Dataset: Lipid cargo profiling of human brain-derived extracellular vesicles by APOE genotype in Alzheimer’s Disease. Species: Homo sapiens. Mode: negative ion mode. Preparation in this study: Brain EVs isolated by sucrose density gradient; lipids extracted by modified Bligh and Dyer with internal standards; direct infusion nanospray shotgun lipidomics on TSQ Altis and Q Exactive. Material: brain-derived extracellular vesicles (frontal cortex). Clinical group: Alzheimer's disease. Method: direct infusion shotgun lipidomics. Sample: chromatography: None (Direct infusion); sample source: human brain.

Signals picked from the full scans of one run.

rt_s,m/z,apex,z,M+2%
50,785.517,6.0e4,-,-
50,638.368,8.2e4,-,-
50,811.569,7.8e4,-,-
51,749.514,8.5e4,-,-
51,737.997,8.4e4,-,-
51,648.352,7.5e4,-,-
51,699.480,6.5e4,-,-
51,741.472,6.3e4,-,-
53,781.573,8.3e4,-,-
53,664.348,7.6e4,-,-
53,806.571,7.3e4,-,-
53,835.648,8.2e4,-,-
53,881.502,8.2e4,-,-
53,711.627,6.9e4,-,-
54,892.932,8.4e4,-,-
54,878.633,8.3e4,-,-
54,557.321,7.4e4,-,-
55,804.517,7.3e4,-,-
55,865.504,6.8e4,-,-
56,668.379,8.6e4,-,-
56,715.493,5.7e4,-,-
56,826.941,7.3e4,-,-
56,729.528,6.4e4,-,-
57,868.607,8.5e4,-,-
57,870.660,7.5e4,-,-
57,851.564,6.8e4,-,-
57,811.570,8.2e4,-,-
57,841.538,6.7e4,-,-
58,601.323,7.5e4,-,-
58,560.592,5.9e4,-,-
59,557.321,6.9e4,-,-
60,581.330,6.8e4,-,-
60,634.373,6.8e4,-,-
60,711.981,6.7e4,-,-
60,618.342,6.4e4,-,-
60,678.363,6.1e4,-,-
61,745.523,8.1e4,-,-
61,660.555,7.2e4,-,-
61,678.400,5.8e4,-,-
61,558.315,7.0e4,-,-
61,648.353,6.1e4,-,-
62,674.268,8.4e4,-,-
62,652.384,6.6e4,-,-
62,801.513,6.5e4,-,-
62,827.563,5.8e4,-,-
62,674.368,8.5e4,-,-
62,727.475,8.0e4,-,-
62,896.493,5.9e4,-,-
63,642.947,8.0e4,-,-
63,594.379,7.2e4,-,-
63,988.846,6.2e4,-,-
63,806.571,8.3e4,-,-
63,587.319,7.3e4,-,-
63,870.661,6.8e4,-,-
63,943.805,6.3e4,-,-
63,660.236,6.3e4,-,-
64,720.861,8.3e4,-,-
64,696.374,7.7e4,-,-
64,896.567,6.7e4,-,-
64,769.519,8.3e4,-,-
64,788.584,7.5e4,-,-
64,678.363,7.1e4,-,-
64,654.364,6.1e4,-,-
64,624.353,6.1e4,-,-
66,914.505,8.0e4,-,-
66,988.846,7.2e4,-,-
66,715.509,7.1e4,-,-
66,664.348,6.5e4,-,-
66,662.369,6.9e4,-,-
66,779.544,6.4e4,-,-
67,699.480,7.0e4,-,-
67,939.838,7.0e4,-,-
67,946.666,6.4e4,-,-
67,674.368,5.8e4,-,-
67,760.949,7.9e4,-,-
67,741.473,5.9e4,-,-
67,776.437,5.6e4,-,-
68,739.005,8.6e4,-,-
68,826.941,7.9e4,-,-
68,891.607,6.8e4,-,-
68,618.342,6.8e4,-,-
68,892.933,7.7e4,-,-
68,724.502,6.8e4,-,-
68,676.384,6.1e4,-,-
69,872.568,6.3e4,-,-
69,770.365,6.3e4,-,-
70,769.573,8.1e4,-,-
70,729.528,6.2e4,-,-
71,856.645,8.5e4,-,-
71,872.530,7.5e4,-,-
71,711.627,7.1e4,-,-
71,867.523,8.0e4,-,-
71,558.314,7.4e4,-,-
71,740.539,7.3e4,-,-
71,936.674,7.0e4,-,-
71,664.384,6.8e4,-,-
71,860.535,6.6e4,-,-
71,761.555,5.3e4,-,-
72,914.542,8.7e4,-,-
72,865.505,8.1e4,-,-
72,845.612,8.1e4,-,-
72,835.648,7.0e4,-,-
72,779.522,6.8e4,-,-
72,871.536,5.7e4,-,-
72,594.379,7.2e4,-,-
72,648.353,5.8e4,-,-
73,939.838,8.1e4,-,-
73,638.368,7.7e4,-,-
73,801.513,6.9e4,-,-
73,557.321,6.0e4,-,-
73,698.605,8.7e4,-,-
73,560.591,7.4e4,-,-
74,968.945,8.1e4,-,-
76,627.533,8.5e4,-,-
76,587.319,7.8e4,-,-
76,603.477,7.7e4,-,-
76,835.648,8.7e4,-,-
76,806.572,8.5e4,-,-
76,776.524,8.4e4,-,-
76,851.660,8.3e4,-,-
76,988.846,8.3e4,-,-
76,724.502,8.2e4,-,-
76,851.565,7.7e4,-,-
76,614.529,7.4e4,-,-
76,692.415,6.5e4,-,-
77,868.536,8.5e4,-,-
77,811.570,7.8e4,-,-
77,565.440,7.7e4,-,-
77,815.528,7.2e4,-,-
77,688.267,7.2e4,-,-
77,758.507,7.2e4,-,-
77,682.509,6.5e4,-,-
77,762.507,8.7e4,-,-
77,770.365,8.3e4,-,-
77,877.656,7.9e4,-,-
77,853.509,7.6e4,-,-
77,654.364,7.4e4,-,-
78,813.585,8.0e4,-,-
78,781.573,7.5e4,-,-
78,658.573,7.0e4,-,-
78,896.567,6.7e4,-,-
78,886.510,7.8e4,-,-
78,602.176,7.0e4,-,-
79,660.555,8.5e4,-,-
79,699.981,7.1e4,-,-
80,698.604,7.7e4,-,-
80,652.480,7.5e4,-,-
80,620.357,6.9e4,-,-
81,622.337,7.2e4,-,-
81,853.848,6.5e4,-,-
81,833.649,8.3e4,-,-
81,723.982,7.5e4,-,-
81,851.565,7.3e4,-,-
81,821.858,6.5e4,-,-
81,587.319,6.5e4,-,-
81,822.540,6.4e4,-,-
81,692.379,6.1e4,-,-
82,622.373,8.1e4,-,-
82,581.329,7.5e4,-,-
82,736.989,7.2e4,-,-
83,701.996,8.1e4,-,-
84,638.332,5.4e4,-,-
84,785.517,8.0e4,-,-
84,881.502,7.8e4,-,-
84,847.628,7.3e4,-,-
84,853.509,7.3e4,-,-
85,578.276,6.6e4,-,-
85,580.363,8.1e4,-,-
85,896.566,8.1e4,-,-
85,609.950,6.5e4,-,-
86,806.533,8.6e4,-,-
86,830.520,8.5e4,-,-
86,620.358,5.8e4,-,-
87,627.532,8.2e4,-,-
87,896.494,8.1e4,-,-
87,934.944,7.6e4,-,-
87,860.537,7.3e4,-,-
87,682.395,7.1e4,-,-
87,624.352,7.9e4,-,-
87,886.510,7.3e4,-,-
88,762.507,8.6e4,-,-
88,700.487,8.2e4,-,-
89,872.568,7.6e4,-,-
89,724.502,6.6e4,-,-
90,769.519,8.7e4,-,-
90,765.527,8.7e4,-,-
90,722.512,8.3e4,-,-
90,674.368,8.0e4,-,-
90,869.611,7.3e4,-,-
90,711.981,8.6e4,-,-
90,801.512,7.2e4,-,-
92,655.564,8.5e4,-,-
92,830.630,8.5e4,-,-
92,602.177,8.5e4,-,-
92,817.505,7.7e4,-,-
92,648.352,6.6e4,-,-
93,753.546,8.6e4,-,-
93,814.597,8.4e4,-,-
93,828.539,8.0e4,-,-
93,874.675,8.7e4,-,-
